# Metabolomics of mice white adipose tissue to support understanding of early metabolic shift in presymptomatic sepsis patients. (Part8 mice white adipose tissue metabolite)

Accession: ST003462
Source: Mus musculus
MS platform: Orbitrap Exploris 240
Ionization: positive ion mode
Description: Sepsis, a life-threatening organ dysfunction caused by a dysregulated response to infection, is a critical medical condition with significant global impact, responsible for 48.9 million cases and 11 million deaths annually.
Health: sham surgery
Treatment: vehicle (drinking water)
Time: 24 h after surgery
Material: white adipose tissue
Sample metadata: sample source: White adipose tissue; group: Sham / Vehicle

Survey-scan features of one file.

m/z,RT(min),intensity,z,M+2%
689.373,7.08,1.5e6,3,-
489.315,7.09,9.1e5,2,-
241.204,7.12,2.8e6,2,-
533.341,7.13,8.7e5,2,-
159.065,7.14,2.6e6,1,-
219.138,7.14,9.6e5,-,-
352.160,7.15,2.6e7,1,3
275.113,7.15,1.3e7,1,-
357.116,7.15,5.4e6,1,-
229.227,7.15,1.0e6,-,-
555.354,7.15,8.4e5,2,-
209.201,7.18,6.9e6,1,-
647.848,7.19,3.9e6,2,-
647.598,7.19,2.9e6,2,-
863.128,7.19,8.4e5,3,-
218.211,7.22,4.8e6,1,-
251.185,7.22,2.5e6,1,-
687.366,7.22,1.3e6,2,-
687.115,7.22,9.8e5,2,-
183.078,7.24,3.0e6,-,-
155.047,7.24,1.1e6,-,-
177.112,7.24,1.1e6,-,-
103.039,7.24,1.0e6,-,-
199.094,7.24,8.7e5,-,-
791.670,7.27,2.5e6,2,-
791.420,7.27,1.5e6,2,-
161.096,7.28,2.3e6,-,-
231.207,7.29,2.0e6,-,-
211.094,7.29,1.4e6,-,-
367.238,7.30,2.1e6,-,-
163.133,7.32,1.2e7,1,-
107.070,7.32,5.1e6,-,-
89.060,7.32,3.7e6,-,-
227.125,7.32,1.8e6,-,-
101.096,7.32,1.2e6,-,-
155.107,7.32,1.0e6,-,-
172.133,7.33,1.8e6,-,-
198.149,7.37,1.1e6,-,-
171.149,7.38,2.9e7,1,-
89.071,7.38,1.4e6,-,-
322.210,7.39,4.8e6,1,-
300.228,7.39,3.7e6,-,-
254.173,7.39,3.2e6,-,-
255.207,7.39,2.7e6,-,-
207.159,7.39,1.7e6,-,-
842.446,7.39,1.3e6,-,-
842.334,7.39,1.2e6,-,-
758.402,7.39,1.2e6,-,-
758.201,7.39,1.2e6,-,-
200.164,7.40,5.7e6,1,-
222.146,7.40,1.7e6,-,-
183.138,7.40,1.2e6,-,-
95.085,7.40,1.0e6,-,-
758.302,7.40,1.0e6,-,-
254.094,7.40,9.8e5,-,-
842.224,7.40,9.1e5,3,-
119.085,7.41,1.4e6,-,-
289.212,7.41,1.2e6,-,-
350.181,7.43,2.0e6,-,-
355.136,7.43,1.4e6,-,-
779.911,7.43,1.3e6,-,-
780.012,7.43,1.0e6,-,-
866.567,7.43,9.9e5,-,-
780.113,7.43,8.4e5,-,-
778.184,7.44,1.2e6,-,-
778.072,7.44,1.2e6,3,-
777.962,7.44,1.2e6,-,-
875.455,7.44,9.6e5,-,-
700.466,7.44,8.7e5,-,-
728.406,7.46,2.5e6,-,-
728.606,7.46,2.2e6,-,-
728.807,7.46,1.7e6,-,-
875.329,7.46,1.0e6,-,-
910.506,7.46,8.8e5,-,-
309.227,7.48,1.8e6,-,-
219.047,7.48,1.4e6,-,-
771.036,7.50,5.7e7,1,-
770.836,7.50,5.3e7,1,-
771.236,7.50,4.5e7,-,-
642.698,7.50,4.3e7,-,-
642.531,7.50,3.7e7,3,-
771.437,7.50,2.4e7,-,-
770.636,7.50,2.3e7,1,-
643.032,7.50,2.0e7,-,-
642.364,7.50,1.9e7,1,-
963.543,7.50,5.5e6,-,-
963.292,7.50,4.9e6,2,-
775.433,7.50,4.5e6,-,-
775.232,7.50,3.6e6,-,-
775.633,7.50,3.0e6,-,-
646.362,7.50,2.9e6,-,-
964.043,7.50,2.6e6,-,-
646.195,7.50,2.4e6,3,-
85.672,7.50,2.4e6,-,-
963.042,7.50,2.4e6,-,-
781.820,7.50,2.3e6,-,-
85.649,7.50,2.3e6,-,-
551.028,7.50,2.2e6,-,-
550.885,7.50,2.1e6,-,-
651.517,7.50,2.1e6,3,-
781.618,7.50,2.0e6,-,-
775.835,7.50,2.0e6,-,-
71.412,7.50,1.9e6,-,-
551.171,7.50,1.9e6,-,-
71.393,7.50,1.7e6,-,-
775.031,7.50,1.6e6,-,-
782.020,7.50,1.5e6,-,-
71.430,7.50,1.5e6,-,-
782.220,7.50,1.4e6,-,-
646.696,7.50,1.3e6,-,-
646.027,7.50,1.3e6,-,-
781.417,7.50,1.2e6,1,-
651.350,7.50,1.2e6,3,-
551.314,7.50,1.0e6,-,-
550.741,7.50,1.0e6,-,-
85.627,7.50,9.6e5,-,-
85.716,7.50,9.5e5,-,-
71.449,7.50,8.7e5,-,-
786.011,7.50,8.4e5,-,-
187.126,7.54,9.1e6,-,-
212.165,7.55,1.2e6,-,-
214.090,7.58,6.9e6,1,-
158.027,7.58,1.6e6,-,-
236.072,7.58,1.4e6,-,-
214.180,7.59,2.1e6,-,-
268.188,7.59,8.2e5,-,-
364.197,7.60,6.8e6,1,-
369.152,7.60,3.2e6,1,-
287.149,7.60,1.9e6,-,-
347.170,7.60,1.0e6,-,-
207.138,7.61,1.6e6,-,-
203.128,7.62,1.2e6,-,-
181.122,7.63,9.5e5,-,-
848.450,7.64,9.2e5,-,-
848.375,7.64,9.2e5,-,-
505.317,7.64,8.8e5,-,-
787.990,7.64,8.6e5,-,-
246.243,7.65,5.9e6,1,-
87.044,7.65,2.6e6,-,-
381.254,7.65,1.3e6,-,-
788.061,7.65,8.3e5,-,-
683.545,7.67,5.2e6,-,-
683.378,7.67,4.5e6,3,-
820.053,7.67,4.2e6,-,-
819.852,7.67,3.7e6,1,-
820.253,7.67,3.4e6,-,-
683.879,7.67,2.6e6,-,-
820.454,7.67,2.0e6,-,-
683.211,7.67,1.8e6,1,-
223.133,7.67,1.6e6,-,-
819.652,7.67,1.5e6,1,-
205.143,7.67,1.4e6,-,-
205.122,7.67,8.6e5,-,-
332.161,7.68,2.4e6,1,-
257.222,7.68,1.2e6,-,-
812.441,7.69,1.8e6,-,-
812.191,7.69,1.5e6,2,-
163.075,7.69,1.4e6,-,-
384.296,7.69,1.1e6,-,-
811.939,7.69,9.3e5,-,-
367.269,7.69,8.6e5,-,-
87.080,7.70,1.2e7,-,-
259.238,7.71,1.9e6,-,-
226.180,7.72,1.3e7,1,-
244.191,7.72,5.0e6,-,-
266.173,7.72,2.4e6,-,-
217.122,7.72,1.9e6,-,-
251.128,7.73,2.3e6,1,-
233.117,7.73,2.0e6,1,-
378.212,7.74,1.4e6,-,-
495.224,7.74,1.2e6,-,-
298.178,7.75,1.3e6,-,-
304.175,7.75,8.6e5,-,-
113.060,7.75,8.3e5,-,-
228.196,7.77,7.2e7,1,1
250.178,7.77,2.4e7,1,-
282.204,7.77,2.1e7,1,-
163.112,7.77,1.5e7,1,-
193.159,7.77,6.0e6,1,-
211.169,7.77,6.0e6,1,-
175.148,7.77,3.4e6,1,-
135.080,7.77,2.7e6,-,-
229.180,7.77,2.5e6,-,-
266.152,7.77,2.2e6,1,-
132.958,7.77,2.2e6,-,-
235.133,7.77,2.1e6,1,-
202.078,7.77,1.9e6,-,-
762.836,7.77,1.7e6,-,-
821.515,7.77,1.6e6,-,-
243.195,7.77,1.6e6,-,-
821.439,7.77,1.4e6,-,-
177.055,7.77,1.4e6,-,-
107.049,7.77,1.3e6,-,-
242.211,7.77,9.8e5,-,-
87.080,7.78,2.0e7,-,-
763.051,7.78,1.6e6,-,-
762.980,7.78,1.5e6,-,-
821.747,7.78,1.4e6,-,-
889.974,7.78,1.3e6,-,-
889.893,7.78,1.2e6,-,-
109.101,7.78,1.2e6,-,-
890.058,7.78,1.1e6,-,-
889.809,7.78,1.1e6,3,-
712.182,7.78,8.6e5,-,-
890.224,7.78,8.2e5,-,-
821.670,7.79,1.9e6,-,-
821.593,7.79,1.6e6,-,-
762.909,7.79,1.3e6,-,-
821.362,7.79,1.1e6,-,-
821.823,7.79,9.7e5,-,-
821.899,7.79,8.8e5,-,-
763.194,7.79,8.7e5,-,-
249.148,7.81,2.9e6,-,-
859.685,7.81,9.7e5,-,-
798.280,7.81,8.6e5,-,-
859.839,7.82,9.6e5,-,-
223.064,7.83,1.7e7,-,-
263.056,7.83,2.6e6,-,-
224.062,7.83,2.1e6,-,-
448.218,7.83,2.0e6,-,-
225.060,7.83,1.7e6,-,-
87.080,7.84,2.5e7,-,-
170.154,7.84,8.5e5,-,-
265.104,7.85,1.1e6,-,-
158.154,7.86,5.3e6,1,-
327.008,7.89,1.8e7,1,95
251.000,7.89,5.7e6,1,67
331.002,7.89,5.7e6,1,11
174.992,7.89,1.6e6,-,-
534.255,7.89,1.0e6,-,-
73.065,7.91,7.9e6,-,-
393.286,7.91,5.3e6,1,-
376.259,7.91,1.8e6,-,-
822.316,7.92,8.8e5,-,-
620.292,7.95,8.3e5,-,-
83.086,7.97,5.4e6,-,-
239.162,7.97,5.3e6,1,-
199.169,7.97,4.7e6,1,-
225.148,7.97,2.2e6,-,-
139.148,7.97,1.2e6,-,-
81.070,7.98,1.3e6,-,-
209.154,8.01,1.6e6,-,-
87.080,8.02,2.9e7,-,-
225.196,8.02,1.3e6,-,-
274.274,8.03,3.3e7,1,2
371.240,8.03,1.1e6,1,-
338.342,8.04,9.5e6,1,-
73.065,8.04,7.9e6,-,-
360.324,8.04,2.7e6,-,-
288.290,8.06,9.5e5,-,-
381.298,8.07,9.8e5,1,-
87.080,8.08,2.9e7,-,-
415.211,8.08,1.7e7,1,4
432.238,8.08,1.0e7,1,5
249.206,8.08,1.6e6,1,-
302.269,8.08,1.2e6,-,-
446.254,8.08,9.6e5,-,-
616.177,8.09,3.4e6,1,-
219.138,8.09,2.2e6,1,-
72.081,8.12,5.4e6,-,-
287.269,8.13,9.7e6,1,2
231.159,8.14,3.4e6,1,-
171.102,8.14,2.1e6,1,-
189.112,8.14,8.5e5,-,-
288.290,8.15,3.5e6,1,-
227.164,8.15,2.1e6,1,-
209.154,8.15,1.7e6,1,-
191.143,8.16,3.3e6,1,-
256.227,8.16,2.9e6,1,-
221.117,8.16,1.4e6,-,-
278.209,8.16,1.4e6,1,-
290.269,8.16,1.2e6,-,-
277.180,8.16,9.8e5,-,-
87.080,8.17,2.8e7,-,-
172.170,8.17,2.9e6,-,-
279.101,8.21,1.3e7,1,2
251.070,8.21,3.2e6,1,-
347.125,8.21,1.3e6,1,-
149.023,8.25,1.4e6,-,-
325.144,8.26,5.4e6,1,-
601.375,8.26,1.3e6,2,-
111.117,8.26,9.4e5,-,-
239.162,8.26,9.0e5,1,-
645.401,8.26,8.4e5,-,-
535.335,8.27,1.8e6,-,-
557.348,8.27,1.7e6,-,-
209.190,8.27,1.6e6,-,-
579.863,8.27,9.9e5,2,-
229.143,8.27,8.5e5,-,-
101.096,8.28,6.2e6,-,-
223.064,8.28,5.6e6,-,-
297.083,8.28,2.6e6,-,-
513.322,8.28,1.6e6,-,-
288.253,8.28,1.3e6,-,-
491.309,8.28,1.2e6,-,-
315.093,8.28,1.0e6,1,-
337.075,8.28,8.2e5,-,-
288.290,8.29,1.5e6,1,-
667.414,8.32,8.6e5,2,-
601.375,8.33,2.4e6,2,-
623.388,8.33,1.8e6,2,-
645.401,8.33,1.3e6,2,-
557.348,8.35,2.9e6,2,-
579.361,8.35,2.5e6,2,-
209.190,8.35,1.9e6,1,-
191.179,8.35,1.8e6,1,-
249.183,8.35,1.7e6,1,-
135.117,8.35,8.8e5,-,-
513.322,8.36,3.4e6,2,-
491.309,8.36,3.3e6,2,-
535.335,8.36,3.2e6,2,-
327.078,8.36,2.7e6,1,-
469.296,8.37,2.8e6,2,-
447.283,8.37,2.3e6,2,-
425.270,8.37,1.5e6,2,-
272.258,8.37,1.3e6,1,-
294.206,8.37,1.3e6,-,-
832.505,8.37,1.1e6,1,18
700.427,8.38,2.2e6,1,9
744.453,8.38,2.0e6,1,11
788.479,8.38,1.7e6,1,14
231.159,8.38,1.6e6,-,-
656.401,8.39,2.4e6,1,9
612.374,8.39,1.7e6,1,-
568.348,8.39,1.4e6,1,-
524.322,8.39,9.4e5,1,-
309.206,8.40,2.0e6,1,-
345.275,8.41,3.1e6,1,-
239.164,8.44,1.8e6,1,-
198.185,8.46,3.0e6,1,-
310.201,8.46,8.2e5,-,-
87.080,8.48,2.5e7,-,-
324.274,8.48,3.0e6,1,-
291.196,8.48,1.0e6,1,-
343.296,8.50,3.4e6,1,-
299.162,8.52,3.4e6,1,-
161.096,8.52,3.3e6,1,-
277.180,8.52,2.7e6,1,-
203.107,8.52,1.9e6,1,-
221.117,8.52,1.3e6,1,-
354.285,8.53,1.9e6,1,-
256.300,8.61,8.4e5,1,-
235.169,8.62,1.2e6,1,-
302.305,8.63,4.2e6,1,-
87.080,8.66,2.5e7,-,-
245.175,8.66,6.5e6,1,-
115.039,8.66,4.7e6,1,-
171.102,8.66,3.2e6,1,-
189.073,8.71,1.3e6,-,-
249.185,8.77,3.3e6,1,-
444.362,8.80,1.2e6,1,-
430.346,8.81,4.2e8,1,4
842.659,8.81,2.1e8,1,16
825.632,8.81,5.3e7,1,17
377.299,8.81,4.8e7,1,4
847.614,8.81,2.9e7,1,18
359.288,8.81,1.4e7,1,3
435.302,8.81,1.3e7,1,7
395.309,8.81,1.0e7,1,4
93.630,8.81,9.2e6,-,-
358.282,8.81,9.0e6,-,-
93.741,8.81,4.9e6,-,-
429.340,8.81,4.2e6,-,-
879.551,8.81,2.3e6,1,26
467.239,8.81,2.1e6,1,-
91.738,8.81,2.1e6,-,-
540.269,8.81,2.0e6,1,-
93.628,8.81,1.6e6,-,-
863.586,8.81,1.5e6,1,-
758.570,8.81,1.3e6,1,20
93.853,8.81,1.3e6,-,-
91.849,8.81,1.1e6,-,-
94.180,8.81,1.1e6,-,-
213.148,8.81,1.0e6,-,-
824.626,8.81,9.8e5,-,-
451.276,8.81,9.5e5,1,-
412.335,8.81,9.4e5,1,-
657.427,8.81,8.8e5,2,-
101.096,8.82,5.5e6,-,-
202.078,8.82,4.7e6,1,-
841.653,8.82,3.9e6,-,-
376.293,8.82,1.9e6,-,-
315.300,8.82,1.7e6,1,-
203.086,8.82,1.3e6,-,-
87.080,8.83,2.9e7,-,-
783.552,8.84,1.9e6,1,-
778.597,8.84,1.0e6,-,-
371.240,8.85,1.6e7,1,2
331.248,8.85,1.2e7,1,2
149.023,8.85,4.7e6,1,-
257.211,8.85,1.3e6,1,-
366.285,8.85,9.3e5,-,-
313.143,8.86,7.8e6,1,-
205.086,8.86,5.4e6,1,-
91.054,8.86,3.8e6,1,-
335.125,8.86,1.3e6,1,-
310.310,8.86,1.2e6,1,-
149.023,8.87,7.6e6,1,-
163.039,8.87,1.7e6,-,-
279.159,8.88,6.6e6,1,-
